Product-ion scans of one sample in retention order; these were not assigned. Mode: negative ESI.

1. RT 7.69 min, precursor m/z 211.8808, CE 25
126.9031:100 211.8807:19

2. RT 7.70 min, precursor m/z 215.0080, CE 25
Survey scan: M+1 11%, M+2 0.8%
214.9581:1 215.0077:100 215.0556:1 215.1261:1

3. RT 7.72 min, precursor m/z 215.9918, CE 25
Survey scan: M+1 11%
144.0071:2 215.9920:100

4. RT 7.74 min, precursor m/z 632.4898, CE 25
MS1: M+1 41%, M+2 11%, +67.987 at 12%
77.0566:1 116.9128:2 140.8781:2 157.8567:2 168.0415:2 169.0857:2 213.9750:2 364.2512:3 456.0775:1 632.4890:100

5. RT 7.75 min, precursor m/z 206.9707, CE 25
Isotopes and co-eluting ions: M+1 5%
118.9913:13 121.0278:3 161.0436:3 162.9810:100 206.9707:43

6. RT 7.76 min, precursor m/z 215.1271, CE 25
214.9585:1 215.0078:100 215.0464:1 215.0561:1 215.1270:1

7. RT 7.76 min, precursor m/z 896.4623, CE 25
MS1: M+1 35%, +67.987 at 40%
88.0668:10 152.9946:18 227.1242:24 227.1457:23 255.2303:32 391.2220:35 397.1200:14 409.3387:14 518.2463:32 741.4440:20 828.4787:100 896.4559:19

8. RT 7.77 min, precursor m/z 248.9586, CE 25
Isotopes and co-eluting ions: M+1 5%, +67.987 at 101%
112.9838:100 136.9081:3 180.9106:30

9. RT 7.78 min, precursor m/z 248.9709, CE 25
112.9838:100 136.9079:4 180.9105:32 248.9714:73

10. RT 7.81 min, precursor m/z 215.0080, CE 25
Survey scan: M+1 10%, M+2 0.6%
214.9581:1 215.0078:100

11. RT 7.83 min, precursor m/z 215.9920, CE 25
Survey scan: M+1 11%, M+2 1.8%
144.0071:2 215.9915:100

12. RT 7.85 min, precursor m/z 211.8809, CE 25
126.9032:100 184.0404:2 211.8806:22

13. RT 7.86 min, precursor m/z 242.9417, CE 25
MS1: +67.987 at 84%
146.9592:29 174.9542:100 200.0548:2

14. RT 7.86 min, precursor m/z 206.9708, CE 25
118.9912:14 121.0275:3 161.0439:2 162.9810:100 164.8932:2 206.9708:49

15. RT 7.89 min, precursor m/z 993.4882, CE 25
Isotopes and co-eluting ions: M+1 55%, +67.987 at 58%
152.9942:4 222.9996:2 241.0101:14 255.2315:12 297.0347:3 303.2307:16 391.2210:10 553.2719:11 571.2851:3 601.2672:2 857.3226:3 857.5133:100 857.7056:2

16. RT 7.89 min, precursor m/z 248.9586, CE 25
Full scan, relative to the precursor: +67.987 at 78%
112.9838:100 136.9084:3 180.9104:31

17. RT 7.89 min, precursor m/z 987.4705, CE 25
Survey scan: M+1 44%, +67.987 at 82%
112.9844:6 144.8899:6 208.0969:7 236.9465:13 266.2924:6 371.0010:11 398.9988:26 417.0086:100 609.2322:10 655.2361:24 658.3386:6 685.2288:7 703.2407:10 773.0461:6 783.0777:8

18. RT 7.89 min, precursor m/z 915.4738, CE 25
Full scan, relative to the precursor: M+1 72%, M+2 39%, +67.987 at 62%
241.0102:18 255.2318:8 268.1101:5 303.2306:17 391.2259:8 553.2760:7 857.5145:100

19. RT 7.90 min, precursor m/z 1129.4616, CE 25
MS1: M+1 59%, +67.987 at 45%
96.9939:8 234.8764:7 309.0218:8 330.9788:34 398.9659:58 703.7820:10 857.5142:100 1006.8277:9

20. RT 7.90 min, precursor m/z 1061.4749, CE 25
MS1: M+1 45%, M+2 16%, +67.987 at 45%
78.9569:2 112.9824:3 121.0729:2 129.1120:2 152.9939:4 186.9368:3 217.9912:2 241.0100:8 255.2327:11 262.9910:3 303.2306:11 330.9789:17 390.3688:2 391.2253:6 398.9661:17 477.7646:3 490.9499:4 553.2756:6 601.2762:2 857.5145:100

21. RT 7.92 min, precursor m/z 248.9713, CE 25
112.9839:100 136.9089:2 180.9106:31 198.9205:2 248.9714:86

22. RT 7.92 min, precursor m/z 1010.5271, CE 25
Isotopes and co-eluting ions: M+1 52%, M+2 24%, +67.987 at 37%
78.0517:5 112.9839:100 180.9713:5 417.0141:8 676.6222:6 857.5164:11 858.5143:11

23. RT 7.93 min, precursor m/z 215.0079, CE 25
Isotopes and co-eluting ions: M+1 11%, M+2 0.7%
214.9584:1 215.0079:100 215.1264:1

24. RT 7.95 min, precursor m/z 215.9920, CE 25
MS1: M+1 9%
144.0069:2 215.9919:100

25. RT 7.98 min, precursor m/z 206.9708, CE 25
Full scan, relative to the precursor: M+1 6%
118.9911:15 121.0277:3 162.9810:100 164.8938:2 206.9707:45

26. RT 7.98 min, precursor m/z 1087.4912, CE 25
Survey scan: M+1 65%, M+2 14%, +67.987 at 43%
161.0599:4 184.1655:5 241.0104:16 262.9912:4 281.2452:9 303.2309:14 330.9794:17 398.9654:12 417.2395:7 481.9258:4 579.2931:11 883.5287:100

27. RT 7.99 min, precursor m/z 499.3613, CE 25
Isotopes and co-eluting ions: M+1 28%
111.0792:7 125.0953:84 158.9768:7 174.9550:10 187.0952:46 226.9641:7 243.1212:28 255.2310:100 261.1326:46 294.8867:19 304.9125:8 326.8893:6 351.1721:6 499.3609:50

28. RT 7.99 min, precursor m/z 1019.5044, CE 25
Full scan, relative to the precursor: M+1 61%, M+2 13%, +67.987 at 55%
102.9550:3 152.9940:5 241.0093:14 281.2461:15 297.0369:2 303.2302:16 357.2541:2 417.2344:9 579.2880:12 597.3010:2 601.2693:2 883.3304:4 883.5298:100

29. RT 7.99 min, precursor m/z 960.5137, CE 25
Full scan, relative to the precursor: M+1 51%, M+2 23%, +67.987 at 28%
110.9270:6 112.9838:100 144.8818:7 180.9710:8 186.9951:7 217.8876:6 393.4095:7 773.4998:7

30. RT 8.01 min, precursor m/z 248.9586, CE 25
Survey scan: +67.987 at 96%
112.9838:100 136.9081:3 180.9106:32 198.9209:2

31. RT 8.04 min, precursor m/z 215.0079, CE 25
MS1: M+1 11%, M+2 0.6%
214.9692:1 215.0078:100 215.0469:1 215.0569:1 215.1270:1

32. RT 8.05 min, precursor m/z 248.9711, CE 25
112.9838:100 136.9081:3 180.9106:29 198.9205:2 248.9713:79

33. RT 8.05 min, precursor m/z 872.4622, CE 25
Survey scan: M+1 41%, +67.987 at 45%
121.1218:5 144.8876:5 152.9942:22 255.2314:18 303.2306:10 391.2215:22 431.1224:5 518.2448:29 566.2494:8 717.4448:14 804.4763:100 872.4703:24

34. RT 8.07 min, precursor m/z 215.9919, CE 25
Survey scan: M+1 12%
144.0071:2 215.9918:100

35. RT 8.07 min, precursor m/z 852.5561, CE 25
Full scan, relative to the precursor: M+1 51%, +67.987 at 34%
125.0954:46 143.1061:3 157.1209:14 168.0402:10 171.1007:100 187.0960:6 201.1112:53 224.0670:5 255.2311:93 255.2607:6 420.3295:4 426.1817:4 428.2412:4 480.3058:11 617.5693:3 634.4036:13 664.4179:7

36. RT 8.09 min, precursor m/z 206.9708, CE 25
118.9913:15 121.0278:4 138.9994:3 161.0437:2 162.9810:100 163.0749:2 164.8940:2 206.9708:46

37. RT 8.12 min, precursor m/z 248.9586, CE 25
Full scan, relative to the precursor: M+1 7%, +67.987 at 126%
112.9838:100 136.9083:2 180.9105:30

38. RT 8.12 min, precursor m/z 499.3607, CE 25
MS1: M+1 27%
125.0954:100 158.9762:12 174.9548:9 187.0956:46 226.9651:8 227.1922:17 243.1219:48 255.2308:97 261.1324:40 269.2112:10 283.2661:6 294.8855:24 375.8058:7 472.4360:7 499.3550:51

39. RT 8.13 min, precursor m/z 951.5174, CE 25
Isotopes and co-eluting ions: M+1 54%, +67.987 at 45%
94.8595:7 107.0816:6 168.0369:6 228.2864:7 241.0091:15 263.8837:7 281.2468:13 303.2298:18 440.0058:7 579.2933:16 712.2491:7 883.5287:100 890.8124:7

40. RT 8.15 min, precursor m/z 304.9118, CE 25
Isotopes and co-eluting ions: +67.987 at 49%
102.9548:2 146.9374:2 146.9596:16 154.0224:2 158.9770:6 162.9312:2 174.9541:100 197.2101:3 236.9130:3

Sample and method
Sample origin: Mus musculus
Mass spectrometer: Thermo Q Exactive Plus Orbitrap
Run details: time: 16 weeks; method: negative mode, reversed phase C18; treatment: high-fat diet; material: liver; genotype: LBP overexpression knock-in (LBP KI/KI); chromatography: Reversed phase; ACQUITY UPLC CSH C18 (100 x 2.1mm,1.7um)
Title: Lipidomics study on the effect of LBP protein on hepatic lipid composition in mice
